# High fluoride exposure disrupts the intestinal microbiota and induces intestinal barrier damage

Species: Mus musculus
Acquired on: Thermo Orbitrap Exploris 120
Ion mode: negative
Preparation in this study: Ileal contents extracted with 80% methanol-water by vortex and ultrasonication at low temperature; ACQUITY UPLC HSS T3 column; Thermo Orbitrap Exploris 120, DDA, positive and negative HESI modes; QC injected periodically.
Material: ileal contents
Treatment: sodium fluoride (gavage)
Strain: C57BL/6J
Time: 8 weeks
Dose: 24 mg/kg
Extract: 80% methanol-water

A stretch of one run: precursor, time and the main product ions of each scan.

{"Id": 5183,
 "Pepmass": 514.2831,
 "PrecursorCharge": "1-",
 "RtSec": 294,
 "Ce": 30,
 "masses": [513.2778, 514.0799, 514.2825, 514.4436, 514.4833],
 "heights": [1, 1, 100, 1, 1]}

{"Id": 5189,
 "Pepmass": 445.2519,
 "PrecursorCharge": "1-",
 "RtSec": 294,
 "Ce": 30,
 "masses": [80.9652, 365.2313, 407.2792, 408.2838, 409.2861, 445.2465],
 "heights": [2, 3, 100, 7, 14, 5]}

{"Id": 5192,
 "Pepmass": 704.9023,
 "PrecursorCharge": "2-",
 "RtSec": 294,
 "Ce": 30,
 "masses": [295.6084, 296.6159, 297.1177, 297.6164],
 "heights": [4, 100, 22, 3]}

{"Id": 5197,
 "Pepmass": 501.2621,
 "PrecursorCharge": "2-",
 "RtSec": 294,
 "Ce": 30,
 "masses": [296.6160, 297.1178, 297.6162],
 "heights": [100, 29, 12]}

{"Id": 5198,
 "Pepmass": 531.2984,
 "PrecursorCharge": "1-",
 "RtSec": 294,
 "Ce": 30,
 "masses": [59.0343, 531.2982],
 "heights": [4, 100]}

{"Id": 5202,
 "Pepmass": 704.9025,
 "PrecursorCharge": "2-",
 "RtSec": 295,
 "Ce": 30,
 "masses": [296.6161, 297.1178, 297.6159, 298.1169],
 "heights": [100, 65, 29, 5]}

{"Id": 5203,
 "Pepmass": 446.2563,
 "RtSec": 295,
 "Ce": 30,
 "masses": [51.9711, 120.0127, 124.0067, 136.0333, 222.0963, 407.2760, 408.2830, 446.2521],
 "heights": [5, 14, 6, 5, 5, 10, 100, 14]}

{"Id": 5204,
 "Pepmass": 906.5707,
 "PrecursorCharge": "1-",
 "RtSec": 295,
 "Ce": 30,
 "masses": [497.2582, 498.2880, 499.2897],
 "heights": [3, 100, 8]}

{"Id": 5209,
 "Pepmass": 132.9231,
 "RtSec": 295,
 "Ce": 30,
 "masses": [100.9334, 115.9205, 116.9204, 132.9232],
 "heights": [24, 100, 4, 43]}

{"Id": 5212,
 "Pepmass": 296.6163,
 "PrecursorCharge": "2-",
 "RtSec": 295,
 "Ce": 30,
 "masses": [96.9600, 296.6160, 496.2726, 497.2779],
 "heights": [3, 100, 3, 1]}

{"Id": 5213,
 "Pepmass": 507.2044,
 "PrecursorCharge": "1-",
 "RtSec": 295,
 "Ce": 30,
 "masses": [80.9649, 96.9600, 100.9333, 101.9333, 102.9317, 113.0241, 116.9283, 117.9286, 118.9255, 152.9955, 178.8839, 281.2480, 305.1239, 447.2116, 473.1869, 490.1986, 491.1971, 492.2017],
 "heights": [2, 4, 8, 6, 4, 2, 9, 7, 6, 3, 3, 16, 100, 6, 34, 6, 84, 3]}

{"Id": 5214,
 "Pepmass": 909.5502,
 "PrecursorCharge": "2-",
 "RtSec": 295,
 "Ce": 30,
 "masses": [205.0718, 295.6084, 296.6160, 297.1178, 297.6161, 500.2862, 501.3120, 613.3739, 864.4844, 891.4719],
 "heights": [3, 2, 100, 27, 8, 3, 11, 2, 4, 3]}

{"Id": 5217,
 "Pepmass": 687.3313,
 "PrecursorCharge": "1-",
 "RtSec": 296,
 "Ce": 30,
 "masses": [76.3716, 279.6142, 687.3289],
 "heights": [4, 1, 100]}

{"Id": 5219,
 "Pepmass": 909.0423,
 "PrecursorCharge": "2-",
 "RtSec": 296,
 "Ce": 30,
 "masses": [205.0711, 296.6161, 297.1180, 297.6163, 499.2919, 500.2905, 501.1704, 501.3110, 864.4825, 891.4715],
 "heights": [3, 100, 27, 7, 2, 3, 3, 12, 5, 3]}

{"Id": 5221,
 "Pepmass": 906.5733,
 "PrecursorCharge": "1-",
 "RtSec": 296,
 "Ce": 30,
 "masses": [497.2689, 498.2879, 499.1758, 499.2901],
 "heights": [4, 100, 5, 8]}

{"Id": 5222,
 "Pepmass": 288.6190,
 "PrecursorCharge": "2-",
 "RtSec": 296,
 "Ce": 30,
 "masses": [96.9600, 227.3080, 288.6188, 480.2778, 481.2786],
 "heights": [3, 1, 100, 2, 1]}

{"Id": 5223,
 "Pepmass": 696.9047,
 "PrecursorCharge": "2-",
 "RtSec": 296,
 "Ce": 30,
 "masses": [287.6119, 288.1141, 288.6188, 289.1204, 289.6194],
 "heights": [3, 2, 100, 23, 2]}

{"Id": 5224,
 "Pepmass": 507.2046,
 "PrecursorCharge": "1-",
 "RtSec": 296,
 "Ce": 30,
 "masses": [96.9601, 100.9333, 101.9335, 102.9317, 113.0245, 116.9282, 117.9286, 118.9255, 152.9957, 281.2474, 305.1238, 306.1224, 447.2109, 463.1987, 473.1866, 490.1960, 491.1970, 492.1983],
 "heights": [3, 8, 5, 3, 3, 9, 4, 5, 3, 14, 100, 2, 8, 3, 30, 6, 74, 3]}

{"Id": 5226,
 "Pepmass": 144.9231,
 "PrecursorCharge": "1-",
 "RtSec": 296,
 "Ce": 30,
 "masses": [100.9334],
 "heights": [100]}

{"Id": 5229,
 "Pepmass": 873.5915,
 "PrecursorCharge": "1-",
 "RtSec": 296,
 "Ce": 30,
 "masses": [465.3084, 466.3122],
 "heights": [100, 6]}

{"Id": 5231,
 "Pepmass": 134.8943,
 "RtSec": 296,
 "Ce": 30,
 "masses": [134.8665, 134.8943, 134.9220],
 "heights": [8, 100, 1]}

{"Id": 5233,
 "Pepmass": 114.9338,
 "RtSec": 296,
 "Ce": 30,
 "masses": [97.9312, 99.9258, 114.9338],
 "heights": [2, 1, 100]}

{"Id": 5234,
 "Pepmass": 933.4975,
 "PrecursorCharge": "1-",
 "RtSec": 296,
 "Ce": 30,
 "masses": [99.9259, 116.9283, 152.9957, 201.9143, 370.9486, 407.2790, 437.2665, 438.2687, 447.0960, 498.2881, 524.3024, 524.3884, 525.2548, 526.1927],
 "heights": [4, 100, 36, 4, 3, 10, 55, 26, 3, 10, 61, 19, 55, 8]}

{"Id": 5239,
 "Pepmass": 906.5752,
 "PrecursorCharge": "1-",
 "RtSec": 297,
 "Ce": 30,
 "masses": [497.2699, 498.2880, 499.1754, 499.2887],
 "heights": [5, 100, 18, 10]}

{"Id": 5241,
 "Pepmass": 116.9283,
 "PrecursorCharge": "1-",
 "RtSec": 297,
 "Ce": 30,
 "masses": [73.0294, 99.9258, 116.9283],
 "heights": [1, 2, 100]}

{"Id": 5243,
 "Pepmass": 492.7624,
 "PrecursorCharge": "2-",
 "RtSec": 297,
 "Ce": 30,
 "masses": [288.1124, 288.6188, 289.1204, 296.6162, 297.1179, 297.6176, 474.2007],
 "heights": [2, 100, 23, 75, 19, 2, 3]}

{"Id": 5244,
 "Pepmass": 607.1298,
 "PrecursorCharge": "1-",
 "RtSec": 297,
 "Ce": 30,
 "masses": [113.0242, 200.8584, 201.8587],
 "heights": [2, 100, 4]}

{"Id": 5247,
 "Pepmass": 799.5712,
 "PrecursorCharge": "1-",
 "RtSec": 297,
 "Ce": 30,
 "masses": [391.2833, 392.2882, 407.2791, 408.2824, 409.2854],
 "heights": [2, 3, 75, 100, 38]}

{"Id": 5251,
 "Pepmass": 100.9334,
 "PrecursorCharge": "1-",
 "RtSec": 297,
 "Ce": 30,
 "masses": [73.0293, 100.9334],
 "heights": [1, 100]}

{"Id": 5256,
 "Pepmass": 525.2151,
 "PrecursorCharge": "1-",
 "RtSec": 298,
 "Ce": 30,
 "masses": [78.9589, 85.0294, 96.9600, 100.9334, 113.0242, 116.9283, 152.9955, 153.9991, 171.0065, 175.0245, 349.2373, 437.2666, 438.2697],
 "heights": [13, 3, 10, 2, 17, 41, 100, 6, 4, 6, 19, 33, 18]}

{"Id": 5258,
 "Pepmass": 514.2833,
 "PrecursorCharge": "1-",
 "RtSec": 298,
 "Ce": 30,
 "masses": [513.2885, 514.0806, 514.2828, 514.4847],
 "heights": [2, 1, 100, 1]}

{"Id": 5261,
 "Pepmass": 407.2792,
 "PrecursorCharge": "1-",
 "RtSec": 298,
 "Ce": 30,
 "masses": [407.1364, 407.2785, 407.3917, 407.4203],
 "heights": [1, 100, 1, 1]}

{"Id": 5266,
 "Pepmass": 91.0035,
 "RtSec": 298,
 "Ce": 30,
 "masses": [44.9981],
 "heights": [100]}

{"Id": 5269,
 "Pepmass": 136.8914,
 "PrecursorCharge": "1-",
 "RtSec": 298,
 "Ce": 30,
 "masses": [92.9045, 93.0344, 136.8914],
 "heights": [1, 2, 100]}

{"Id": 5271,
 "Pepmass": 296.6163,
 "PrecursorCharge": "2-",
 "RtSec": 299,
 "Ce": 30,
 "masses": [96.9601, 98.9559, 134.8945, 296.6162, 298.1172, 496.2708, 497.2758, 498.2741],
 "heights": [31, 4, 4, 86, 100, 12, 27, 8]}

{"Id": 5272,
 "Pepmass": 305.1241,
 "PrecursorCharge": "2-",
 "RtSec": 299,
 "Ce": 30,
 "masses": [96.9599, 135.0812, 249.1503, 305.1239, 513.2876, 514.2910],
 "heights": [3, 1, 1, 100, 2, 1]}

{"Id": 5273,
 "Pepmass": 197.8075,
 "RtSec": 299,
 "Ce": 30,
 "masses": [160.8416, 162.8387, 197.8076],
 "heights": [25, 60, 100]}

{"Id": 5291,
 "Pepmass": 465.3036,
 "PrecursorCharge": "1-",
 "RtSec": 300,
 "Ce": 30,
 "masses": [96.9599, 465.3028],
 "heights": [7, 100]}

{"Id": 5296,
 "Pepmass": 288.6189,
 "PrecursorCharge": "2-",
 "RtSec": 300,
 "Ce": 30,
 "masses": [96.9599, 288.6187, 480.2777, 481.2838],
 "heights": [3, 100, 2, 1]}

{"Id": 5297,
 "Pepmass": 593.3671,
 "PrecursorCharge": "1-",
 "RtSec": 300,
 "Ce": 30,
 "masses": [65.9307, 75.0086, 85.0291, 113.0242, 203.0820, 513.2740, 514.2832, 575.3547, 593.3668],
 "heights": [4, 3, 1, 2, 2, 2, 51, 2, 100]}

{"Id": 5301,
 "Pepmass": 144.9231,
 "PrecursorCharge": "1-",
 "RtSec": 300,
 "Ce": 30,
 "masses": [100.9334],
 "heights": [100]}

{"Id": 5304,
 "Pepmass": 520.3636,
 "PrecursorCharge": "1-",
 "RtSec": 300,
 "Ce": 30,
 "masses": [130.0870, 520.3622],
 "heights": [6, 100]}

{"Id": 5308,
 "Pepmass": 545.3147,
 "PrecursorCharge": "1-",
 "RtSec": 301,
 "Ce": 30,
 "masses": [100.9333, 116.9284, 152.9958, 499.1775, 545.3138],
 "heights": [1, 1, 1, 2, 100]}

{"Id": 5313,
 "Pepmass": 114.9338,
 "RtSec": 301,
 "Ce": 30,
 "masses": [97.9313, 114.9338],
 "heights": [2, 100]}

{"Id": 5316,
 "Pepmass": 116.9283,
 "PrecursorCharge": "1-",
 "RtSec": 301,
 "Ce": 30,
 "masses": [73.0295, 99.9256, 116.9282],
 "heights": [1, 1, 100]}

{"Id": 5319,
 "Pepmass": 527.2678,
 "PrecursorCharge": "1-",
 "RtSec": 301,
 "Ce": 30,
 "masses": [78.9587, 80.9649, 96.9600, 116.9282, 117.9286, 118.9266, 152.9954, 153.9992, 155.0000, 439.2724, 491.2074, 527.2659],
 "heights": [1, 1, 3, 2, 1, 1, 2, 1, 1, 1, 1, 100]}

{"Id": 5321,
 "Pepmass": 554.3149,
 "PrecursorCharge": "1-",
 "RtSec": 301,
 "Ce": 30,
 "masses": [124.0071, 164.0714, 180.0661, 419.2108, 447.2159, 463.1989, 494.3623, 509.2040, 510.3624, 554.3217],
 "heights": [7, 2, 4, 1, 2, 3, 1, 2, 1, 100]}

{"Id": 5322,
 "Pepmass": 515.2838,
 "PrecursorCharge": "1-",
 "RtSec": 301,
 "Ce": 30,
 "masses": [471.3110],
 "heights": [100]}

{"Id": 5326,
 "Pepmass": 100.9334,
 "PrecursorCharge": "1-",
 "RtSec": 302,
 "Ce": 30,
 "masses": [73.0293, 100.9334],
 "heights": [1, 100]}

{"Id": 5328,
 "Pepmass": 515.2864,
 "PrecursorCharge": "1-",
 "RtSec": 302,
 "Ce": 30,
 "masses": [57.2554, 57.2572, 515.2930],
 "heights": [1, 1, 100]}

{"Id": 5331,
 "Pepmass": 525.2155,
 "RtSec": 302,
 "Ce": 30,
 "masses": [78.9589, 96.9598, 116.9283, 152.9954, 153.9990, 171.0061, 437.2664, 438.2698],
 "heights": [13, 4, 19, 100, 6, 4, 32, 20]}

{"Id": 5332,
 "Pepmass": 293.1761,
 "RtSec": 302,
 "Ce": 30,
 "masses": [71.0138, 96.9600, 220.1465, 221.1543, 222.1582, 236.1049, 237.1098, 293.1784],
 "heights": [6, 6, 24, 82, 2, 92, 3, 100]}

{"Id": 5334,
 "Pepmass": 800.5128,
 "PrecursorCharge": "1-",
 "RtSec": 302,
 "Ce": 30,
 "masses": [88.9402, 88.9479, 116.9280, 407.2786, 408.2827, 496.2729, 800.5118],
 "heights": [1, 4, 1, 3, 1, 1, 100]}

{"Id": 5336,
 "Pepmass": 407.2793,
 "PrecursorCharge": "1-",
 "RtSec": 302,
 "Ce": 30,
 "masses": [145.0979, 407.2776],
 "heights": [3, 100]}

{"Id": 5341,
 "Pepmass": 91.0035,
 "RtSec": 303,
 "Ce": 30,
 "masses": [44.9981],
 "heights": [100]}

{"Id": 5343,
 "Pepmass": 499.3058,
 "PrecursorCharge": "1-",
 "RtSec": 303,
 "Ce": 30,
 "masses": [437.2716, 437.3040, 499.3024],
 "heights": [1, 1, 100]}

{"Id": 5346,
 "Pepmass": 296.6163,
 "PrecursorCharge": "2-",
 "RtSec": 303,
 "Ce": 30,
 "masses": [96.9600, 296.6160, 496.2714, 497.2756],
 "heights": [3, 100, 3, 1]}

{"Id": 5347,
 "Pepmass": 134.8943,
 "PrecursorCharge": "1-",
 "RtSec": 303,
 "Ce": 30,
 "masses": [134.8675, 134.8943, 134.9153, 134.9212],
 "heights": [3, 100, 1, 1]}

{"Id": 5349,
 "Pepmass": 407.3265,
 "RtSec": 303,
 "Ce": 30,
 "masses": [145.0979],
 "heights": [100]}

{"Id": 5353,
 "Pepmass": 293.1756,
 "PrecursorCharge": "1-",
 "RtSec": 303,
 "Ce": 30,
 "masses": [71.0138, 96.9601, 220.1464, 221.1543, 236.1048, 237.1098, 293.1783],
 "heights": [4, 7, 20, 59, 67, 2, 100]}
